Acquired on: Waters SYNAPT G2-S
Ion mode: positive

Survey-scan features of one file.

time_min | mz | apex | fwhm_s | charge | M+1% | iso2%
8.61 | 142.986 | 5.7e2 | 51 | - | - | -
8.61 | 116.972 | 4.5e2 | 68 | - | - | -
8.61 | 305.156 | 2.5e2 | 44 | - | - | -
8.69 | 126.960 | 1.1e3 | 104 | - | - | -
8.69 | 165.991 | 9.2e2 | 97 | - | - | -
8.69 | 379.244 | 9.1e2 | 16 | - | - | -
8.69 | 100.511 | 8.3e2 | 79 | - | - | -
8.69 | 105.034 | 6.6e2 | 28 | - | - | -
8.69 | 194.116 | 5.6e2 | 56 | - | - | -
8.69 | 135.970 | 3.1e2 | 25 | - | - | -
8.69 | 142.992 | 2.1e2 | 56 | - | - | -
8.75 | 313.232 | 1.3e3 | 28 | - | - | -
8.75 | 152.023 | 3.0e2 | 44 | - | - | -
8.75 | 133.930 | 2.2e2 | 72 | - | - | -
8.75 | 172.153 | 2.0e2 | 28 | - | - | -
8.83 | 361.235 | 1.5e3 | 21 | - | - | -
8.83 | 279.192 | 8.4e2 | 21 | - | - | -
8.83 | 317.207 | 6.6e2 | 13 | - | - | -
8.83 | 140.992 | 6.4e2 | 87 | - | - | -
8.83 | 215.890 | 6.2e2 | 84 | - | - | -
8.88 | 277.214 | 1.3e3 | 23 | - | - | -
8.88 | 243.884 | 7.8e2 | 144 | - | - | -
8.88 | 319.223 | 4.9e2 | 25 | - | - | -
8.88 | 167.986 | 4.5e2 | 53 | - | - | -
8.88 | 145.955 | 3.8e2 | 87 | - | - | -
8.88 | 138.980 | 3.7e2 | 59 | - | - | -
8.96 | 581.331 | 9.7e2 | 25 | - | - | -
8.96 | 508.385 | 8.0e2 | 20 | - | - | -
8.96 | 311.198 | 3.3e2 | 28 | - | - | -
8.96 | 518.334 | 1.9e2 | 32 | - | - | -
9.02 | 295.188 | 6.8e2 | 15 | - | - | -
9.02 | 174.090 | 6.0e2 | 104 | - | - | -
9.02 | 327.252 | 5.9e2 | 35 | - | - | -
9.08 | 327.249 | 1.8e3 | 20 | - | - | -
9.08 | 321.240 | 1.2e3 | 20 | - | - | -
9.08 | 366.139 | 5.8e2 | 60 | - | - | -
9.08 | 327.381 | 3.5e2 | 52 | - | - | -
9.16 | 265.253 | 1.2e3 | 17 | - | - | -
9.16 | 291.229 | 1.1e3 | 41 | - | - | -
9.16 | 473.340 | 5.9e2 | 48 | - | - | -
9.16 | 132.056 | 4.3e2 | 132 | - | - | -
9.22 | 349.235 | 6.8e2 | 41 | - | - | -
9.30 | 399.214 | 1.8e3 | 17 | - | - | -
9.30 | 313.235 | 6.8e2 | 88 | - | - | -
9.36 | 575.413 | 1.6e3 | 25 | 1 | 36 | -
9.36 | 305.245 | 1.6e3 | 20 | - | - | -
9.36 | 350.264 | 1.3e3 | 52 | - | - | -
9.36 | 623.376 | 1.2e3 | 12 | - | - | -
9.36 | 357.241 | 7.4e2 | 41 | - | - | -
9.36 | 413.288 | 7.4e2 | 32 | - | - | -
9.36 | 345.240 | 6.3e2 | 33 | - | - | -
9.36 | 263.237 | 5.6e2 | 33 | - | - | -
9.36 | 366.241 | 5.3e2 | 41 | - | - | -
9.36 | 570.454 | 4.0e2 | 28 | - | - | -
9.36 | 307.222 | 3.5e2 | 48 | - | - | -
9.44 | 360.243 | 1.5e3 | 137 | - | - | -
9.44 | 343.131 | 1.5e3 | 28 | - | - | -
9.44 | 622.468 | 1.3e3 | 20 | - | - | -
9.44 | 343.074 | 7.8e2 | 20 | - | - | -
9.44 | 195.123 | 7.8e2 | 40 | - | - | -
9.44 | 377.266 | 7.2e2 | 28 | - | - | -
9.44 | 280.096 | 6.5e2 | 125 | - | - | -
9.44 | 751.519 | 6.3e2 | 25 | - | - | -
9.44 | 151.098 | 6.1e2 | 76 | - | - | -
9.44 | 441.298 | 4.0e2 | 85 | - | - | -
9.44 | 401.145 | 3.5e2 | 78 | - | - | -
9.44 | 133.077 | 3.4e2 | 32 | - | - | -
9.44 | 579.349 | 3.3e2 | 28 | - | - | -
9.49 | 359.105 | 8.6e2 | 28 | - | - | -
9.49 | 547.362 | 8.1e2 | 15 | - | - | -
9.49 | 431.280 | 7.3e2 | 15 | - | - | -
9.49 | 664.514 | 7.0e2 | 25 | - | - | -
9.49 | 239.090 | 6.3e2 | 101 | - | - | -
9.49 | 449.199 | 5.9e2 | 85 | - | - | -
9.49 | 258.821 | 4.8e2 | 60 | - | - | -
9.49 | 160.097 | 4.3e2 | 53 | - | - | -
9.49 | 138.055 | 4.2e2 | 48 | - | - | -
9.49 | 152.023 | 4.2e2 | 68 | - | - | -
9.49 | 680.420 | 3.7e2 | 45 | - | - | -
9.49 | 104.071 | 3.6e2 | 220 | - | - | -
9.49 | 577.243 | 3.5e2 | 89 | - | - | -
9.49 | 279.231 | 3.4e2 | 48 | - | - | -
9.49 | 216.129 | 3.4e2 | 57 | - | - | -
9.49 | 153.066 | 3.1e2 | 105 | - | - | -
9.49 | 269.208 | 2.5e2 | 28 | - | - | -
9.55 | 199.181 | 1.3e3 | 247 | - | - | -
9.55 | 166.084 | 1.2e3 | 48 | - | - | -
9.55 | 220.112 | 1.1e3 | 40 | - | - | -
9.55 | 445.169 | 1.0e3 | 24 | - | - | -
9.55 | 236.168 | 9.8e2 | 109 | - | - | -
9.55 | 351.252 | 8.4e2 | 28 | - | - | -
9.55 | 319.260 | 7.6e2 | 17 | - | - | -
9.55 | 213.113 | 7.4e2 | 28 | - | - | -
9.55 | 708.495 | 5.3e2 | 20 | - | - | -
9.55 | 705.130 | 4.2e2 | 48 | - | - | -
9.55 | 533.220 | 4.1e2 | 113 | - | - | -
9.55 | 423.270 | 3.9e2 | 32 | - | - | -
9.55 | 556.771 | 3.9e2 | 63 | - | - | -
9.55 | 241.177 | 3.8e2 | 101 | - | - | -
9.55 | 621.273 | 3.6e2 | 108 | - | - | -
